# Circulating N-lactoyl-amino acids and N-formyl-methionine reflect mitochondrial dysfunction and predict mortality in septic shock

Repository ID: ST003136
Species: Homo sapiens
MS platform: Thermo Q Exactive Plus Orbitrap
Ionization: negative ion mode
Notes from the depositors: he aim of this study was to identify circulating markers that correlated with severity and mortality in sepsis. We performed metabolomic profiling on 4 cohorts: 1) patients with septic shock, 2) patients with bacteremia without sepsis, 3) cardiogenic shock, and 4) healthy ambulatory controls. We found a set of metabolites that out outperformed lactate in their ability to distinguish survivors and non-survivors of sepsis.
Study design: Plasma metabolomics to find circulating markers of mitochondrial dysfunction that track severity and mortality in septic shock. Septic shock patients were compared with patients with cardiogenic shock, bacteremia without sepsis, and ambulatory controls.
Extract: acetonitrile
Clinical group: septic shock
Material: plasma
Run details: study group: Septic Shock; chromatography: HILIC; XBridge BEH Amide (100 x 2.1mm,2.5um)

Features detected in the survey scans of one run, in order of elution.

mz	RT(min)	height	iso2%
71.014	6.28	2.1e5	-
91.030	6.28	2.0e5	-
193.035	6.30	9.4e5	-
215.033	6.30	8.3e5	-
131.046	6.30	6.8e5	-
165.040	6.30	5.7e5	-
87.009	6.30	5.2e5	-
168.078	6.30	5.2e5	-
347.003	6.30	3.4e5	-
118.051	6.30	3.3e5	-
104.036	6.30	3.2e5	-
217.030	6.30	3.0e5	-
212.075	6.30	2.6e5	-
131.035	6.30	2.5e5	-
125.025	6.30	2.3e5	-
93.046	6.30	2.2e5	-
663.047	6.30	2.2e5	-
261.059	6.30	2.1e5	-
621.036	6.30	2.1e5	-
255.233	6.30	2.0e5	-
110.072	6.30	1.7e5	-
76.970	6.30	1.6e5	-
105.019	6.30	1.5e5	-
687.008	6.30	1.3e5	-
72.993	6.30	1.1e5	-
109.041	6.30	1.1e5	-
196.983	6.30	9.5e4	-
693.059	6.32	9.6e5	-
581.044	6.32	8.9e5	-
147.030	6.32	8.1e5	-
395.056	6.32	4.8e5	-
166.984	6.32	4.6e5	-
457.031	6.32	3.8e5	-
539.033	6.32	3.5e5	-
240.001	6.32	3.0e5	-
122.025	6.32	3.0e5	-
190.036	6.32	3.0e5	-
137.037	6.32	2.3e5	-
131.083	6.32	2.2e5	-
128.035	6.32	1.9e5	-
733.051	6.32	1.7e5	-
293.176	6.32	1.6e5	-
605.005	6.32	1.4e5	-
253.032	6.32	1.3e5	-
227.005	6.32	1.3e5	-
316.115	6.32	1.1e5	-
203.067	6.32	1.1e5	-
160.062	6.32	1.1e5	-
322.135	6.32	1.0e5	-
440.999	6.32	9.0e4	-
102.056	6.32	9.0e4	-
775.062	6.32	8.6e4	-
307.115	6.32	8.4e4	-
523.003	6.32	8.4e4	-
129.056	6.32	8.2e4	-
562.995	6.32	7.3e4	-
197.093	6.32	6.4e4	-
97.030	6.32	5.8e4	-
515.015	6.32	5.4e4	-
146.046	6.34	8.0e5	-
132.030	6.34	4.9e5	-
166.015	6.34	4.8e5	-
261.073	6.34	4.2e5	-
115.004	6.34	3.6e5	-
431.023	6.34	3.1e5	-
135.027	6.34	2.9e5	-
351.009	6.34	2.5e5	-
78.265	6.34	2.1e5	-
112.040	6.34	2.0e5	-
201.026	6.34	1.9e5	-
117.017	6.34	1.9e5	-
145.014	6.34	1.5e5	-
391.002	6.34	8.1e4	-
135.019	6.34	6.1e4	-
227.104	6.34	5.4e4	-
130.051	6.34	5.3e4	-
138.037	6.34	5.1e4	-
376.119	6.36	7.3e4	-
377.086	6.36	6.9e4	-
92.035	6.38	8.2e5	-
155.046	6.38	3.5e5	-
396.115	6.38	2.2e5	-
176.044	6.38	1.8e5	-
114.020	6.38	1.5e5	-
99.020	6.38	7.8e4	-
644.998	6.38	5.5e4	-
117.056	6.38	5.2e4	-
84.991	6.38	4.7e4	-
108.021	6.38	3.8e4	-
112.937	6.40	6.5e5	-
270.943	6.40	2.3e5	-
93.010	6.40	1.4e5	-
182.989	6.40	1.4e5	-
188.939	6.40	1.1e5	-
90.010	6.40	7.8e4	-
99.010	6.40	5.6e4	-
220.945	6.40	5.2e4	-
106.059	6.40	4.4e4	-
126.030	6.40	3.8e4	-
100.986	6.42	8.4e5	-
91.030	6.42	2.3e5	-
474.941	6.42	9.3e4	-
458.910	6.42	6.5e4	-
499.219	6.42	3.7e4	-
384.951	6.42	3.5e4	-
233.078	6.44	7.4e5	-
215.067	6.44	5.8e5	-
255.060	6.44	2.6e5	-
255.048	6.44	1.6e5	-
144.976	6.44	1.5e5	-
277.042	6.44	1.0e5	-
540.913	6.44	8.0e4	-
90.028	6.44	5.3e4	-
359.045	6.44	4.4e4	-
122.968	6.44	4.3e4	-
156.998	6.44	3.7e4	-
680.958	6.44	3.6e4	-
344.958	6.44	3.2e4	-
728.882	6.44	3.0e4	-
564.875	6.44	2.9e4	-
353.149	6.46	6.8e5	-
185.076	6.46	4.3e5	-
508.219	6.46	2.6e5	-
105.038	6.46	2.5e5	-
413.171	6.46	2.5e5	-
229.094	6.46	2.3e5	-
416.145	6.46	2.1e5	-
352.946	6.46	2.1e5	-
221.067	6.46	1.9e5	-
389.126	6.46	1.3e5	-
392.939	6.46	1.3e5	-
285.990	6.46	1.2e5	-
178.072	6.46	1.2e5	-
435.153	6.46	1.0e5	-
352.146	6.46	9.9e4	-
335.139	6.46	8.2e4	-
171.041	6.46	7.8e4	-
404.105	6.46	6.7e4	-
376.907	6.46	5.7e4	-
149.055	6.46	5.7e4	-
123.048	6.46	5.6e4	-
622.916	6.46	5.5e4	-
123.902	6.46	4.4e4	-
498.903	6.46	4.2e4	-
181.072	6.46	4.1e4	-
646.877	6.46	4.0e4	-
391.123	6.46	3.8e4	-
138.999	6.46	3.5e4	-
412.167	6.46	3.5e4	-
507.216	6.46	3.5e4	-
638.948	6.46	3.5e4	-
704.919	6.46	3.4e4	-
239.040	6.46	3.1e4	-
172.958	6.48	8.5e5	-
154.947	6.48	1.0e5	-
310.935	6.48	9.0e4	-
173.957	6.48	8.8e4	-
174.955	6.48	5.2e4	-
183.016	6.48	4.5e4	-
242.985	6.48	3.5e4	-
107.025	6.48	2.9e4	-
194.906	6.50	4.5e5	-
344.006	6.50	3.9e5	-
365.988	6.50	6.3e4	-
140.963	6.50	5.1e4	-
139.026	6.50	3.2e4	-
296.038	6.52	6.7e5	8
274.105	6.52	5.5e5	-
446.954	6.52	4.0e4	-
122.036	6.52	3.4e4	-
133.009	6.52	3.1e4	-
96.993	6.54	3.7e5	-
96.956	6.54	3.6e5	-
282.948	6.54	3.4e5	-
632.205	6.54	2.4e5	-
96.928	6.54	2.3e5	-
166.015	6.54	2.0e5	-
236.078	6.54	1.6e5	-
120.938	6.54	1.6e5	-
433.002	6.54	1.5e5	-
522.754	6.54	1.4e5	-
136.953	6.54	1.3e5	-
180.943	6.54	1.2e5	-
202.941	6.54	8.4e4	-
260.966	6.54	7.9e4	-
223.082	6.54	7.4e4	-
224.906	6.54	5.2e4	-
141.035	6.54	4.2e4	-
97.960	6.56	9.8e5	-
336.859	6.56	9.2e5	-
96.964	6.56	8.8e5	-
238.891	6.56	7.9e5	-
230.031	6.56	6.5e5	-
96.963	6.56	6.5e5	-
260.873	6.56	5.5e5	-
456.808	6.56	5.0e5	-
358.841	6.56	3.8e5	-
96.965	6.56	3.6e5	-
218.905	6.56	3.5e5	-
88.988	6.56	3.4e5	-
411.021	6.56	3.4e5	16
478.790	6.56	2.7e5	-
96.955	6.56	2.5e5	-
380.823	6.56	2.4e5	-
402.805	6.56	2.3e5	-
97.964	6.56	1.9e5	-
142.051	6.56	1.8e5	-
232.883	6.56	1.4e5	-
134.916	6.56	1.4e5	-
96.975	6.56	1.3e5	-
114.933	6.56	1.0e5	-
331.839	6.56	8.6e4	-
106.041	6.56	6.9e4	-
240.887	6.56	6.8e4	-
254.865	6.56	6.1e4	-
276.847	6.56	5.7e4	-
574.934	6.56	4.8e4	-
95.952	6.56	4.6e4	-
88.004	6.56	4.3e4	-
116.934	6.56	3.2e4	-
173.009	6.58	8.2e5	-
175.937	6.58	4.4e5	-
342.877	6.58	2.5e5	-
484.808	6.58	1.2e5	-
544.736	6.58	1.2e5	-
143.915	6.58	1.0e5	-
115.076	6.58	1.0e5	-
552.952	6.58	7.4e4	-
454.984	6.58	6.6e4	-
200.987	6.58	6.4e4	-
283.105	6.58	4.2e4	-
281.249	6.58	3.9e4	-
686.668	6.58	3.7e4	-
116.929	6.60	9.1e5	-
194.906	6.60	6.7e5	-
240.938	6.60	2.6e5	-
167.021	6.60	2.5e5	-
286.974	6.60	1.4e5	-
114.936	6.60	4.8e4	-
298.922	6.60	4.5e4	-
99.926	6.60	4.0e4	-
506.883	6.60	3.5e4	-
195.051	6.62	8.3e5	-
135.030	6.62	6.2e5	-
107.046	6.62	3.5e5	-
204.971	6.62	2.6e5	-
166.984	6.62	1.3e5	-
149.045	6.62	1.2e5	-
147.041	6.62	8.5e4	-
85.030	6.64	4.4e5	-
391.009	6.64	3.1e5	-
373.010	6.64	2.8e5	-
209.030	6.64	2.8e5	-
175.025	6.64	1.8e5	-
102.064	6.64	5.8e4	-
199.170	6.64	4.6e4	-
130.087	6.64	4.4e4	-
88.040	6.66	4.6e5	-
248.973	6.66	1.5e5	-
347.003	6.68	4.8e5	-
86.024	6.68	4.0e5	-
114.056	6.68	3.6e5	-
636.085	6.68	2.3e5	-
348.999	6.68	2.2e5	-
100.041	6.68	1.2e5	-
143.082	6.70	9.1e5	-
157.098	6.70	6.9e5	-
203.104	6.70	5.9e5	-
293.807	6.70	4.4e5	-
288.399	6.70	4.1e5	-
935.193	6.70	2.8e5	-
73.023	6.70	2.7e5	-
168.006	6.70	2.3e5	-
87.032	6.70	2.1e5	-
201.088	6.70	1.8e5	-
189.088	6.70	1.7e5	-
203.067	6.70	1.7e5	-
101.048	6.70	1.6e5	-
116.035	6.70	1.3e5	-
87.031	6.70	1.0e5	-
165.009	6.72	8.6e5	-
340.022	6.72	7.7e5	-
292.101	6.72	6.7e5	-
681.049	6.72	6.3e5	-
989.104	6.72	5.8e5	-
82.259	6.72	5.3e5	-
77.298	6.72	5.0e5	-
169.977	6.72	4.6e5	-
663.061	6.72	4.0e5	-
215.067	6.72	3.8e5	-
625.114	6.72	3.6e5	-
337.021	6.72	3.4e5	-
284.034	6.72	3.3e5	-
505.040	6.72	3.1e5	-
166.510	6.72	3.0e5	-
244.001	6.72	2.4e5	-
426.998	6.72	2.4e5	-
229.083	6.72	2.2e5	-
174.041	6.72	1.6e5	-
171.077	6.72	1.6e5	-
112.986	6.72	1.3e5	-
126.019	6.72	9.8e4	-
369.060	6.74	3.5e5	-
366.986	6.74	2.9e5	-
99.009	6.74	7.1e4	-
101.061	6.76	9.9e5	-
98.025	6.78	1.6e5	-
606.160	6.78	1.2e5	-
283.265	6.78	8.8e4	-
130.087	6.78	4.3e4	-
205.035	6.80	7.5e5	-
391.009	6.80	3.1e5	-
957.175	6.80	9.2e4	-
137.036	6.80	9.1e4	-
114.936	6.80	5.7e4	-
149.009	6.82	3.1e5	-
307.078	6.82	1.7e5	-
331.079	6.82	1.5e5	-
235.046	6.82	9.7e4	-
703.033	6.82	9.0e4	-
219.015	6.82	7.7e4	-
266.089	6.82	4.8e4	-
285.989	6.82	4.5e4	-
157.994	6.82	3.4e4	-
289.068	6.82	3.2e4	-
91.030	6.84	2.7e5	-
127.001	6.84	7.3e4	-
158.994	6.84	6.6e4	-
120.038	6.84	5.7e4	-
80.012	6.84	4.0e4	-
162.049	6.84	3.8e4	-
125.024	6.84	3.7e4	-
305.063	6.86	2.5e5	-
115.004	6.86	1.8e5	-
665.085	6.86	1.7e5	-
272.071	6.86	1.7e5	-
627.139	6.86	1.5e5	-
687.068	6.86	9.9e4	-
343.053	6.86	7.2e4	-
401.069	6.86	6.3e4	-
281.249	6.86	5.5e4	-
123.902	6.86	4.7e4	-
372.971	6.86	3.9e4	-
158.912	6.86	3.8e4	-
919.227	6.86	3.7e4	-
433.015	6.87	3.2e5	-
411.033	6.87	1.0e5	-
224.073	6.87	9.7e4	-
131.035	6.87	9.7e4	-
116.072	6.87	8.8e4	-
709.050	6.87	6.5e4	-
725.016	6.87	6.4e4	-
141.011	6.87	5.8e4	-
658.068	6.87	5.1e4	-
979.157	6.87	4.1e4	-
265.075	6.87	3.3e4	-
73.030	6.89	5.7e5	-
103.040	6.89	4.5e5	-
143.916	6.89	1.5e5	-
117.016	6.89	1.0e5	-
126.905	6.89	5.9e4	-
519.040	6.89	4.1e4	-
367.028	6.89	3.4e4	-
192.467	6.89	3.0e4	-
213.078	6.89	3.0e4	-
189.588	6.89	2.9e4	-
173.009	6.91	9.0e5	-
335.048	6.91	5.7e5	7
649.121	6.91	8.1e4	-
293.998	6.91	7.4e4	-
223.082	6.91	6.8e4	-
261.073	6.91	6.3e4	-
99.007	6.93	9.0e5	-
190.036	6.93	3.3e5	-
294.994	6.93	2.8e5	-
85.030	6.93	2.4e5	-
250.987	6.93	6.2e4	-
90.028	6.93	6.1e4	-
239.077	6.93	4.6e4	-
236.988	6.93	4.5e4	-
77.016	6.93	3.3e4	-
191.027	6.95	2.9e5	-
191.032	6.95	1.1e5	-
190.931	6.95	9.0e4	-
145.014	6.95	8.8e4	-
344.013	6.95	8.1e4	-
247.057	6.95	6.1e4	-
191.110	6.95	5.5e4	-
190.989	6.95	5.3e4	-
143.035	6.95	5.1e4	-
731.032	6.95	4.7e4	-
473.008	6.95	4.6e4	-
671.103	6.95	4.6e4	-
293.135	6.95	4.2e4	-
358.033	6.95	4.2e4	-
563.183	6.95	3.8e4	-
129.019	6.97	3.3e5	-
134.018	6.97	1.0e5	-
196.976	6.97	5.8e4	-
158.989	6.97	5.4e4	-
